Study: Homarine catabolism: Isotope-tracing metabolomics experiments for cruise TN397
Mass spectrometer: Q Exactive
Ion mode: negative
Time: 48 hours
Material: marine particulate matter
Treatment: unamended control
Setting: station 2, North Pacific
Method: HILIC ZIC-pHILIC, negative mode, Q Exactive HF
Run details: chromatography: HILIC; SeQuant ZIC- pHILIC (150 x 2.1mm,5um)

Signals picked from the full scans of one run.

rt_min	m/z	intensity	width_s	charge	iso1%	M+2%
20.83	207.9529	5.1e4	8	-	-	-
20.84	68.0243	5.0e4	36	-	-	-
20.86	61.0088	9.8e4	11	-	-	-
20.86	190.9183	4.3e4	9	-	-	-
20.87	188.9538	4.9e4	12	-	-	-
20.87	243.0999	3.8e4	9	-	-	-
20.89	219.0885	5.1e4	13	-	-	-
20.89	172.0509	4.8e4	17	-	-	-
20.90	108.0444	4.9e4	9	-	-	-
20.90	190.0618	4.1e4	16	-	-	-
20.92	227.0576	5.5e4	24	-	-	-
20.92	205.1594	4.4e4	5	-	-	-
20.93	123.0384	5.1e4	21	-	-	-
20.93	168.0408	4.2e4	18	-	-	-
20.95	100.0393	1.3e5	116	-	-	-
20.95	125.0711	4.3e4	41	-	-	-
20.97	213.0738	9.6e4	20	-	-	-
20.97	214.0808	8.2e4	6	-	-	-
20.97	100.9982	4.0e4	10	-	-	-
20.98	92.9588	4.6e4	9	-	-	-
21.00	172.9762	7.8e4	18	-	-	-
21.00	112.0505	5.3e4	33	-	-	-
21.00	272.9244	4.6e4	17	-	-	-
21.00	143.0705	4.4e4	14	-	-	-
21.01	69.0163	4.5e4	8	-	-	-
21.03	61.0174	3.1e5	6	-	-	-
21.03	134.9810	1.8e5	79	1	17	-
21.03	169.0513	5.3e4	25	-	-	-
21.04	144.0558	1.9e5	104	-	-	-
21.04	104.0243	1.2e5	57	-	-	-
21.04	208.9496	6.4e4	103	-	-	-
21.04	135.0384	6.3e4	20	-	-	-
21.04	225.0892	5.2e4	23	-	-	-
21.04	211.9119	4.8e4	6	-	-	-
21.04	122.0714	4.5e4	8	-	-	-
21.04	124.0586	4.0e4	6	-	-	-
21.06	99.0077	5.4e4	69	-	-	-
21.07	61.0431	5.3e4	32	-	-	-
21.07	228.0696	5.1e4	9	-	-	-
21.07	144.9746	4.3e4	9	-	-	-
21.09	61.0360	1.4e5	12	-	-	-
21.10	80.9157	2.2e5	5	-	-	-
21.10	78.9177	1.8e5	6	-	-	-
21.10	84.0444	5.3e4	35	-	-	-
21.10	164.0651	4.6e4	26	-	-	-
21.10	118.0036	4.4e4	20	-	-	-
21.12	112.9845	4.8e4	15	-	-	-
21.12	153.0661	4.5e4	6	-	-	-
21.12	88.0393	4.4e4	39	-	-	-
21.12	256.9468	4.0e4	7	-	-	-
21.14	210.0592	1.3e5	38	-	-	-
21.14	93.0196	7.0e4	23	-	-	-
21.14	170.0464	5.5e4	19	-	-	-
21.14	96.0444	5.2e4	46	-	-	-
21.15	112.9982	1.5e5	93	-	-	-
21.15	148.0620	6.8e4	14	-	-	-
21.15	147.0556	6.5e4	50	-	-	-
21.15	92.0131	4.9e4	44	-	-	-
21.15	113.0233	4.5e4	6	-	-	-
21.15	213.0874	4.5e4	14	-	-	-
21.15	188.0936	4.0e4	13	-	-	-
21.17	188.9539	4.3e4	8	-	-	-
21.18	61.0174	3.8e5	6	-	-	-
21.18	114.0186	1.9e5	206	-	-	-
21.18	82.9598	5.5e4	13	-	-	-
21.18	232.0842	4.9e4	20	-	-	-
21.18	96.0318	4.2e4	18	-	-	-
21.20	111.0553	3.5e5	257	-	-	-
21.20	61.1153	2.6e5	26	-	-	-
21.20	67.0289	2.3e5	144	-	-	-
21.20	117.0199	1.2e5	5	-	-	-
21.20	214.0805	1.0e5	22	-	-	-
21.20	151.0699	4.3e4	4	-	-	-
21.21	138.0300	1.6e5	48	-	-	-
21.21	61.0272	8.5e4	6	-	-	-
21.21	137.0711	4.7e4	22	-	-	-
21.23	165.0408	7.0e4	60	-	-	-
21.23	226.8679	3.8e4	34	-	-	-
21.24	61.0087	1.1e5	21	-	-	-
21.24	121.0591	4.6e4	13	-	-	-
21.27	176.0823	4.8e4	63	-	-	-
21.27	217.0728	4.5e4	20	-	-	-
21.27	255.1000	4.0e4	15	-	-	-
21.29	61.0368	7.3e4	17	-	-	-
21.29	243.1001	3.9e4	22	-	-	-
21.29	117.0911	3.8e4	20	-	-	-
21.31	228.0699	4.9e4	6	-	-	-
21.32	68.0243	6.1e4	46	-	-	-
21.32	124.0587	4.5e4	7	-	-	-
21.32	263.9120	3.8e4	10	-	-	-
21.34	61.0088	1.5e5	20	-	-	-
21.34	213.0737	1.1e5	12	-	-	-
21.34	142.0402	9.5e4	25	-	-	-
21.34	162.0779	6.8e4	10	-	-	-
21.34	113.0234	5.4e4	10	-	-	-
21.34	102.9876	5.2e4	32	-	-	-
21.34	131.0435	4.9e4	9	-	-	-
21.34	135.0384	4.9e4	11	-	-	-
21.35	123.0190	1.6e5	148	-	-	-
21.35	210.0783	7.4e4	11	-	-	-
21.35	204.0887	7.3e4	102	-	-	-
21.35	83.9930	5.9e4	20	-	-	-
21.35	158.0716	5.8e4	6	-	-	-
21.35	80.0242	5.7e4	11	-	-	-
21.35	102.0549	5.3e4	27	-	-	-
21.37	183.0671	7.0e4	68	-	-	-
21.37	225.0893	6.2e4	5	-	-	-
21.37	172.0509	5.8e4	24	-	-	-
21.37	207.0885	5.5e4	44	-	-	-
21.37	196.0624	5.5e4	32	-	-	-
21.37	167.0569	5.4e4	26	-	-	-
21.37	272.9244	5.1e4	9	-	-	-
21.38	61.0174	3.8e5	7	-	-	-
21.38	199.0621	7.0e4	50	-	-	-
21.40	140.0456	1.6e5	44	-	-	-
21.40	164.9387	6.3e4	50	-	-	-
21.40	164.0571	4.1e4	12	-	-	-
21.41	89.9798	4.1e4	15	-	-	-
21.43	93.0003	4.7e4	7	-	-	-
21.45	92.0324	1.1e5	50	-	-	-
21.45	61.0270	7.9e4	8	-	-	-
21.45	85.0396	7.1e4	25	-	-	-
21.45	108.0444	6.3e4	27	-	-	-
21.45	192.0775	5.1e4	21	-	-	-
21.46	110.0368	4.0e4	25	-	-	-
21.48	214.0810	9.5e4	20	-	-	-
21.48	125.0711	5.1e4	8	-	-	-
21.49	126.0299	9.2e4	36	-	-	-
21.49	168.0772	5.0e4	8	-	-	-
21.49	126.0188	4.9e4	15	-	-	-
21.49	61.0431	4.7e4	6	-	-	-
21.49	215.0936	4.1e4	9	-	-	-
21.51	89.0134	2.0e5	67	-	-	-
21.51	188.9539	4.4e4	22	-	-	-
21.52	148.0620	4.9e4	31	-	-	-
21.52	199.0735	4.9e4	8	-	-	-
21.55	61.0023	2.8e5	5	-	-	-
21.55	115.0292	8.0e4	9	-	-	-
21.57	61.0266	6.3e4	7	-	-	-
21.57	115.0027	4.2e4	26	-	-	-
21.58	76.9902	3.9e5	95	-	-	-
21.58	134.0714	1.5e5	20	-	-	-
21.60	173.0462	1.9e5	42	-	-	-
21.60	178.0616	1.0e5	59	-	-	-
21.60	147.0304	9.8e4	54	-	-	-
21.60	200.0574	7.0e4	10	-	-	-
21.60	112.0506	6.4e4	27	-	-	-
21.60	121.0591	6.0e4	85	-	-	-
21.60	102.0186	5.6e4	20	-	-	-
21.60	66.0166	4.9e4	11	-	-	-
21.60	93.0003	4.8e4	11	-	-	-
21.60	241.0843	4.4e4	12	-	-	-
21.60	113.0233	4.0e4	19	-	-	-
21.60	132.0387	3.9e4	8	-	-	-
21.62	176.0823	5.4e4	15	-	-	-
21.62	99.0553	4.2e4	20	-	-	-
21.62	227.0574	4.2e4	6	-	-	-
21.65	283.2645	5.2e4	93	-	-	-
21.68	61.0271	8.3e4	16	-	-	-
21.68	96.0444	5.7e4	15	-	-	-
21.69	69.0163	6.1e4	7	-	-	-
21.69	139.0140	4.4e4	8	-	-	-
21.71	100.0393	1.4e5	36	-	-	-
21.71	156.0407	5.5e4	12	-	-	-
21.72	91.0210	1.9e5	49	-	-	-
21.72	118.0037	5.5e4	32	-	-	-
21.72	146.0462	4.7e4	15	-	-	-
21.74	115.0503	6.7e4	73	-	-	-
21.74	220.0837	4.9e4	7	-	-	-
21.76	94.0036	1.4e5	13	-	-	-
21.76	123.0302	6.4e4	109	-	-	-
21.77	150.0665	4.0e5	312	-	-	-
21.77	133.0510	3.9e5	352	-	-	-
21.77	119.0241	2.6e5	62	-	-	-
21.77	138.0664	2.5e5	114	-	-	-
21.77	140.0456	2.3e5	48	-	-	-
21.77	110.0430	1.5e5	73	-	-	-
21.77	137.0460	1.3e5	9	-	-	-
21.77	84.0273	1.2e5	12	-	-	-
21.77	61.0088	1.2e5	11	-	-	-
21.77	191.0570	1.1e5	18	-	-	-
21.77	151.0617	1.1e5	9	-	-	-
21.77	151.0505	1.1e5	30	-	-	-
21.77	160.0621	9.9e4	8	-	-	-
21.77	205.0728	8.0e4	25	-	-	-
21.77	196.0624	6.1e4	21	-	-	-
21.77	215.0937	5.9e4	7	-	-	-
21.77	185.0463	5.6e4	9	-	-	-
21.77	153.0298	5.5e4	21	-	-	-
21.77	172.0510	5.4e4	27	-	-	-
21.77	103.0291	5.2e4	5	-	-	-
21.77	230.1047	4.8e4	9	-	-	-
21.77	99.0553	4.7e4	10	-	-	-
21.77	218.0682	4.6e4	10	-	-	-
21.77	167.0568	4.6e4	7	-	-	-
21.77	126.0187	4.6e4	13	-	-	-
21.77	242.1046	3.9e4	7	-	-	-
21.79	184.0623	8.2e4	25	-	-	-
21.79	155.0355	6.0e4	12	-	-	-
21.80	133.0398	1.8e5	123	-	-	-
21.80	146.0715	1.7e5	91	-	-	-
21.80	188.0938	5.1e4	8	-	-	-
21.80	225.0891	4.6e4	15	-	-	-
21.80	243.1000	4.1e4	21	-	-	-
21.82	61.0271	8.7e4	11	-	-	-
21.82	232.0840	5.7e4	20	-	-	-
21.83	61.0088	1.4e5	19	-	-	-
21.83	84.0444	4.5e4	17	-	-	-
21.83	123.9280	3.8e4	31	-	-	-
21.85	161.0461	2.3e5	93	-	-	-
21.85	158.0464	9.7e4	28	-	-	-
21.85	95.0604	7.1e4	36	-	-	-
21.85	117.0448	7.1e4	54	-	-	-
21.85	147.0556	6.8e4	26	-	-	-
21.85	135.0384	4.8e4	27	-	-	-
21.85	122.0237	4.6e4	22	-	-	-
21.85	226.0734	4.3e4	22	-	-	-
21.85	255.1000	4.0e4	38	-	-	-
21.85	160.0702	4.0e4	16	-	-	-
21.86	203.0571	5.5e4	39	-	-	-
21.88	116.9275	1.7e5	27	-	-	-
21.88	199.0735	4.4e4	13	-	-	-
21.88	241.0843	3.8e4	12	-	-	-
21.91	61.0038	7.1e4	14	-	-	-
21.91	272.9244	4.7e4	42	-	-	-
21.91	102.0186	3.8e4	10	-	-	-
21.94	61.0012	4.0e5	6	-	-	-
21.94	116.9275	1.7e5	27	-	-	-
21.96	68.0243	4.3e4	12	-	-	-
21.96	110.0368	4.2e4	9	-	-	-
21.99	127.0140	4.9e4	73	-	-	-
21.99	170.0465	3.9e4	7	-	-	-
22.00	99.0553	4.8e4	16	-	-	-
22.00	88.0393	4.0e4	16	-	-	-
22.02	126.0186	4.3e4	12	-	-	-
22.03	146.0351	1.9e5	34	-	-	-
22.03	154.0614	8.8e4	27	-	-	-
22.03	135.0667	8.5e4	75	-	-	-
22.03	176.0824	5.0e4	19	-	-	-
22.03	96.0444	4.8e4	10	-	-	-
22.03	125.0710	4.1e4	12	-	-	-
22.05	158.0716	5.2e4	35	-	-	-
22.05	174.9405	4.7e4	17	-	-	-
22.05	217.0727	4.5e4	28	-	-	-
22.05	172.0510	4.2e4	7	-	-	-
22.05	182.0565	4.2e4	8	-	-	-
22.05	127.0391	3.8e4	7	-	-	-
22.07	61.0270	8.9e4	15	-	-	-
22.07	190.0617	5.4e4	30	-	-	-
22.07	188.9537	3.9e4	8	-	-	-
22.08	213.0739	7.7e4	7	-	-	-
22.10	61.0367	7.1e4	34	-	-	-
22.10	153.0661	3.9e4	7	-	-	-
22.11	116.0343	7.2e4	18	-	-	-
22.11	61.0431	4.6e4	30	-	-	-
22.11	115.0027	3.8e4	25	-	-	-
22.13	61.0020	2.3e5	6	-	-	-
22.14	61.0041	7.3e4	8	-	-	-
22.14	102.0186	5.5e4	12	-	-	-
22.14	83.0320	4.5e4	17	-	-	-
22.16	80.0243	4.8e4	14	-	-	-
22.16	82.0481	4.1e4	13	-	-	-
22.19	96.9590	3.7e5	4	-	-	-
22.19	61.0087	1.4e5	9	-	-	-
22.19	107.0370	7.9e4	4	-	-	-
22.19	96.0193	6.5e4	53	-	-	-
22.19	168.0408	5.3e4	9	-	-	-
22.19	243.1000	4.9e4	10	-	-	-
22.21	122.0238	4.7e4	15	-	-	-
22.22	165.0775	9.4e4	85	-	-	-
22.22	169.0513	6.7e4	8	-	-	-
22.22	196.0625	6.3e4	13	-	-	-
22.22	200.0573	6.2e4	8	-	-	-
22.22	92.0130	5.3e4	20	-	-	-
22.22	139.0616	5.2e4	19	-	-	-
22.22	132.0387	5.1e4	6	-	-	-
22.22	77.0134	3.9e4	6	-	-	-
22.24	121.0397	3.5e5	117	-	-	-
22.24	147.0668	2.7e5	16	-	-	-
22.24	160.0509	2.0e5	115	-	-	-
22.24	164.0458	1.7e5	20	-	-	-
22.24	120.0193	1.6e5	52	-	-	-
22.24	150.0301	1.4e5	15	-	-	-
22.24	133.0591	9.9e4	15	-	-	-
22.24	85.0396	7.5e4	15	-	-	-
22.24	164.0652	6.2e4	38	-	-	-
22.24	176.0823	6.1e4	14	-	-	-
22.24	156.0406	5.6e4	15	-	-	-
22.24	108.0444	4.8e4	9	-	-	-
22.24	153.0411	4.1e4	10	-	-	-
22.25	162.0666	3.2e5	36	-	-	-
22.25	187.0621	2.0e5	15	-	-	-
22.25	94.0287	2.0e5	157	-	-	-
22.25	135.0303	1.5e5	24	-	-	-
22.25	158.0352	8.2e4	23	-	-	-
22.25	177.0412	6.7e4	9	-	-	-
22.25	225.0891	6.2e4	29	-	-	-
22.25	199.0621	6.2e4	14	-	-	-
22.25	230.1047	4.9e4	38	-	-	-
22.25	109.9410	4.6e4	48	-	-	-
22.25	136.0143	4.5e4	17	-	-	-
22.25	170.0466	4.0e4	6	-	-	-
22.27	214.0806	7.3e4	18	-	-	-
22.29	185.0463	6.0e4	13	-	-	-
22.29	218.0682	5.0e4	8	-	-	-
22.29	178.0728	4.7e4	17	-	-	-
22.29	66.0166	4.6e4	8	-	-	-
22.30	99.0440	4.1e4	9	-	-	-
22.32	135.0384	5.8e4	9	-	-	-
22.33	61.0012	3.2e5	9	-	-	-
22.36	263.9120	3.9e4	6	-	-	-
22.38	89.0233	1.5e5	263	-	-	-
22.38	207.9529	4.5e4	11	-	-	-
22.39	100.9982	4.6e4	11	-	-	-
22.42	76.9902	3.4e5	12	-	-	-
22.44	174.0667	1.0e5	39	-	-	-
22.44	115.0292	9.6e4	20	-	-	-
22.44	228.0888	8.1e4	35	-	-	-
22.44	108.0444	6.5e4	22	-	-	-
22.44	92.0130	5.6e4	35	-	-	-
22.44	146.0464	5.0e4	7	-	-	-
22.44	96.0318	4.8e4	16	-	-	-
22.44	123.0667	4.4e4	17	-	-	-
22.44	226.0734	4.2e4	17	-	-	-
22.44	160.0701	4.0e4	8	-	-	-
22.47	112.0394	1.1e5	56	-	-	-
22.47	180.0773	7.4e4	24	-	-	-
22.47	118.0037	4.9e4	34	-	-	-
22.47	99.0077	4.6e4	38	-	-	-
22.47	156.0407	4.3e4	10	-	-	-
22.47	215.0936	4.1e4	10	-	-	-
22.49	123.0554	4.1e5	353	-	-	-
22.49	111.0553	3.7e5	100	-	-	-
22.49	159.0669	3.4e5	286	-	-	-
22.49	149.0461	2.7e5	31	-	-	-
22.49	137.0347	2.4e5	171	-	-	-
22.49	177.0776	1.8e5	132	-	-	-
22.49	138.0300	1.5e5	74	-	-	-
22.49	137.0460	1.2e5	7	-	-	-
22.49	178.0616	9.2e4	21	-	-	-
22.49	132.0194	8.4e4	38	-	-	-
22.49	188.0574	8.3e4	15	-	-	-
22.49	200.0938	7.0e4	16	-	-	-
22.49	153.0661	5.1e4	6	-	-	-
22.49	211.0735	4.8e4	8	-	-	-
22.49	167.0568	4.7e4	55	-	-	-
22.49	112.9845	4.3e4	26	-	-	-
22.51	152.0458	1.9e5	118	-	-	-
22.51	108.0557	1.3e5	33	-	-	-
22.51	201.0779	1.1e5	31	-	-	-
22.51	146.0545	7.5e4	13	-	-	-
22.51	124.0143	5.0e4	14	-	-	-
22.51	126.0187	5.0e4	34	-	-	-
22.51	256.9467	4.8e4	39	-	-	-
22.51	182.0565	4.6e4	8	-	-	-
22.52	193.0727	1.0e5	19	-	-	-
22.52	165.0408	5.8e4	31	-	-	-
22.52	66.0166	5.3e4	14	-	-	-
22.52	205.1596	4.1e4	5	-	-	-
22.54	69.0163	5.2e4	4	-	-	-
22.54	176.0824	5.2e4	21	-	-	-
22.54	185.0464	4.5e4	9	-	-	-
22.55	189.0777	2.2e5	30	-	-	-
22.55	135.0554	1.6e5	47	-	-	-
22.55	166.0616	1.5e5	22	-	-	-
22.55	179.0569	1.1e5	29	-	-	-
22.55	119.0605	8.5e4	25	-	-	-
22.55	174.0779	8.4e4	21	-	-	-
22.55	176.0460	7.2e4	23	-	-	-
22.55	112.0506	5.8e4	55	-	-	-
22.55	122.0238	5.3e4	41	-	-	-
22.55	217.0727	4.9e4	9	-	-	-
22.55	199.0734	4.7e4	10	-	-	-
22.55	220.0837	4.6e4	6	-	-	-
22.55	188.9540	4.2e4	25	-	-	-
22.57	107.0433	3.9e5	344	-	-	-
22.57	175.0619	3.4e5	38	-	-	-
22.57	116.0244	2.4e5	31	-	-	-
22.57	89.0134	2.2e5	19	-	-	-
22.57	186.0780	1.9e5	19	-	-	-
22.57	144.0559	1.9e5	24	-	-	-
22.57	96.0556	1.7e5	26	-	-	-
22.57	172.0622	1.7e5	22	-	-	-
22.57	202.0731	1.5e5	22	-	-	-
22.57	127.0503	1.4e5	22	-	-	-
22.57	87.0189	1.2e5	74	-	-	-
22.57	216.0890	1.2e5	30	-	-	-
22.57	190.0730	1.2e5	34	-	-	-
22.57	94.0400	9.4e4	23	-	-	-
22.57	93.0196	7.5e4	26	-	-	-
22.57	155.0355	6.9e4	28	-	-	-
22.57	147.0556	6.4e4	35	-	-	-
22.57	158.0716	6.2e4	20	-	-	-
22.57	109.0033	6.0e4	31	-	-	-
22.57	203.0571	5.8e4	52	-	-	-
22.57	219.0884	5.7e4	30	-	-	-
22.57	243.0998	5.0e4	30	-	-	-
22.57	144.0195	4.9e4	15	-	-	-
22.57	132.0388	4.9e4	15	-	-	-
22.57	249.9704	4.6e4	20	-	-	-
